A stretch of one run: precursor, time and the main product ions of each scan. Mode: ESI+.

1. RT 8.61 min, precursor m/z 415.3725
Small [<15%]: m/z 120.094 127.027 133.078 247.048 277.091 279.074 397.121
Medium [15-50%]: m/z 295.070
Large [>50%]: m/z 119.117

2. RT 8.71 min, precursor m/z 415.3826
Small [<15%]: m/z 115.072 120.134 127.070 133.077 151.103 277.061 279.137 296.085
Medium [15-50%]: m/z 295.072 397.172
Large [>50%]: m/z 119.118

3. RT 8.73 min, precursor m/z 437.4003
Small [<15%]: m/z 229.060 243.048 304.150 306.080 312.218 327.209 351.220 353.928 363.046 378.305 389.334 391.306 401.199 407.074 409.202 413.734 414.274 416.773 417.823 418.262 420.378 421.173 421.732 432.055
Medium [15-50%]: m/z 419.218
Large [>50%]: m/z 303.087

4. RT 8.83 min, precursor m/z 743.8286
Small [<15%]: m/z 335.070 365.038 394.014 395.080 509.226 510.208 513.172 523.174 525.168 537.342 540.175 541.170 551.156 553.183 567.241 581.254 620.185 621.174 708.391 714.475 715.391 725.390
Medium [15-50%]: m/z 539.190 570.178 683.317 714.307
Large [>50%]: m/z 569.198 713.323

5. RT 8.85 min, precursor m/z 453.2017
Small [<15%]: m/z 277.191 345.158 405.105 407.127 408.268 433.140 435.055 436.320 437.163
Medium [15-50%]: m/z 176.101
Large [>50%]: m/z 175.119

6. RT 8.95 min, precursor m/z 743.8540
Small [<15%]: m/z 365.165 393.133 394.125 395.083 468.256 477.261 483.224 495.181 501.207 509.263 535.129 538.217 551.191 567.201 570.206 621.220 683.293 684.330 695.310 698.345 700.735 715.435 724.778 725.362
Medium [15-50%]: m/z 539.216 569.241 714.308
Large [>50%]: m/z 713.341

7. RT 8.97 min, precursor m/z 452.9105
Small [<15%]: m/z 199.097 201.106 211.088 213.116 214.079 225.120 226.170 228.107 241.174 255.097 283.166 297.267 341.213 343.211 413.066 433.223 434.264 435.118 435.306
Medium [15-50%]: m/z 175.144 188.073 197.069 212.119 227.137 356.187
Large [>50%]: m/z 187.112 355.247

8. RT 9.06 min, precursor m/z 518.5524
Small [<15%]: m/z 482.304 502.220
Medium [15-50%]: m/z 501.248
Large [>50%]: m/z 184.046 500.267

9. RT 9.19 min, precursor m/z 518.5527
Small [<15%]: m/z 486.190 487.289
Medium [15-50%]: m/z 184.082 501.310
Large [>50%]: m/z 500.318

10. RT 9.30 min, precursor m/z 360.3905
Small [<15%]: m/z 130.054 170.101 177.196 186.049 333.226
Medium [15-50%]: m/z 175.097 332.174 343.179
Large [>50%]: m/z 342.175

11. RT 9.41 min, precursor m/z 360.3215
Small [<15%]: m/z 156.077 170.033 177.136 186.077 203.163 205.146 288.187 300.151 333.210 341.260 343.169
Medium [15-50%]: m/z 175.134 332.227
Large [>50%]: m/z 342.161

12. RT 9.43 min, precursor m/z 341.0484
Small [<15%]: m/z 156.089 224.001 265.140 281.075 288.066 298.049 298.991 299.699 300.008 300.862 324.999
Medium [15-50%]: m/z 280.089
Large [>50%]: m/z 155.119 186.234

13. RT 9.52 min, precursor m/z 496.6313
Small [<15%]: m/z 236.117 480.329
Medium [15-50%]: m/z 479.338
Large [>50%]: m/z 478.326

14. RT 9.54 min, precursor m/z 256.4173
Medium [15-50%]: m/z 141.044 149.187 171.171 195.068 195.212 196.098 197.036 199.076 208.934 214.013 231.743 232.866 233.887 236.837 238.963 239.981 244.865 248.237 251.772
Large [>50%]: m/z 219.182 237.058 238.192

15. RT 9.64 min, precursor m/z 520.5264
Small [<15%]: m/z 504.221
Medium [15-50%]: m/z 503.209
Large [>50%]: m/z 184.037 502.306

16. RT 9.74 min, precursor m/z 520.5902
Small [<15%]: m/z 504.259
Medium [15-50%]: m/z 184.062 503.304
Large [>50%]: m/z 502.297

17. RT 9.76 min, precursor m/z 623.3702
Medium [15-50%]: m/z 299.130 349.211 423.147 457.404 465.217 469.198 477.205 478.299 538.254 560.092 576.155 577.144 578.077 578.269 583.711 586.610 589.174 592.456 603.820 604.197 605.895 609.921 612.830 614.150
Large [>50%]: m/z 419.212 605.172 606.393 621.339

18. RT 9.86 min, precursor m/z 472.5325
Small [<15%]: m/z 236.136 391.392 456.063 461.694
Medium [15-50%]: m/z 453.233 455.309
Large [>50%]: m/z 454.318

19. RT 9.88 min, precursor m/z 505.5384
Small [<15%]: m/z 348.113 402.183 445.172 447.303 447.961 460.973 468.293 471.315 481.418 482.328 483.161 483.877 484.284 486.052 489.421 491.134 495.188 496.099 497.528
Medium [15-50%]: m/z 300.075 305.098 350.192 486.351 487.140 488.262 489.205
Large [>50%]: m/z 299.177 349.146

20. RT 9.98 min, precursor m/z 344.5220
Small [<15%]: m/z 241.226 244.929 271.304 282.312 284.074 295.991 298.329 301.245 307.866 322.897 325.098 327.157 332.991 338.022
Medium [15-50%]: m/z 240.279
Large [>50%]: m/z 102.124 120.101 300.329

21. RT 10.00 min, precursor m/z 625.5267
Small [<15%]: m/z 393.155 420.192 423.194 481.315 496.259 567.105 567.403 582.010 583.247 584.065 589.315 593.478 596.039 606.042 606.344 607.594 613.523
Medium [15-50%]: m/z 350.117 469.198 498.367 543.365 578.133 607.134 607.450 608.306 609.295
Large [>50%]: m/z 349.126 419.195

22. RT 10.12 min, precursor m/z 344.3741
Small [<15%]: m/z 120.118 156.141 171.026 213.171 244.249 269.135 271.085 272.163 283.155 284.003 286.042 288.132 289.180 300.022 300.364 301.084 324.282 326.241 327.219 330.992 334.053
Medium [15-50%]: m/z 184.141 202.207 240.278 245.009 325.211 342.410
Large [>50%]: m/z 186.216

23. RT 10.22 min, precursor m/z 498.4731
Small [<15%]: m/z 184.114 236.119 419.309 478.335 482.283
Medium [15-50%]: m/z 479.356 481.337
Large [>50%]: m/z 480.345

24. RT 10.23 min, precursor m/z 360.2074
Small [<15%]: m/z 175.154 177.225 213.174 333.176 343.092
Medium [15-50%]: m/z 332.178
Large [>50%]: m/z 342.131

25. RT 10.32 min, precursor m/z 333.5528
Small [<15%]: m/z 129.147 147.061 149.024 157.132 215.131 217.158 232.108 245.109 296.312
Medium [15-50%]: m/z 105.112 131.085 133.108 143.108 145.110 159.143 161.108 171.089 173.194 175.118 185.105 187.143 199.103 201.052 203.120 213.170
Large [>50%]: m/z 189.069 191.109 231.074

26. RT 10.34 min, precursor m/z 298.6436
Medium [15-50%]: m/z 125.147 141.051 222.116 255.043 255.772 270.934 278.826 287.053
Large [>50%]: m/z 175.084 186.860 219.053 239.096 239.928 252.147 257.022 263.272 270.147 273.897 275.738 279.224 280.069 281.097

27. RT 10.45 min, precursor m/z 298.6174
Medium [15-50%]: m/z 133.090 157.084 158.164 159.107 189.115 229.002 238.059 269.928 274.117 276.147 280.992 281.235
Large [>50%]: m/z 185.892 187.029 243.261 261.959 279.139 282.073 296.973

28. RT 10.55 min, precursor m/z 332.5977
Small [<15%]: m/z 162.975 296.273 313.233
Medium [15-50%]: m/z 241.295
Large [>50%]: m/z 240.241

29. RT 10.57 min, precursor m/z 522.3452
Small [<15%]: m/z 176.984 315.215 403.221 405.205 406.678 444.133 453.655 462.084 475.864 477.367 480.970 481.390 495.379 500.341 501.376 506.025 511.277 511.797
Medium [15-50%]: m/z 184.116 306.103 365.175 443.148 502.297 503.259 505.301
Large [>50%]: m/z 305.083 442.164 504.292

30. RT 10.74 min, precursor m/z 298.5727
Small [<15%]: m/z 140.954 185.803 186.991 217.838 234.016 238.989 270.954
Medium [15-50%]: m/z 137.083 158.079 200.959 218.992 225.991 235.272 242.272 254.084 261.178 262.178
Large [>50%]: m/z 183.168 184.129 186.036 270.271 279.183 280.236

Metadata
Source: Fungi
Acquired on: amaZon X
Preparation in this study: Crude extracts of fungal strains in pure culture analysed by UPLC-ESI-MS/MS on an amaZon X ion trap.
Setting: root endosphere isolate
Method: UPLC-ESI-MS/MS, amaZon X
Material: crude extract of pure fungal culture
Project: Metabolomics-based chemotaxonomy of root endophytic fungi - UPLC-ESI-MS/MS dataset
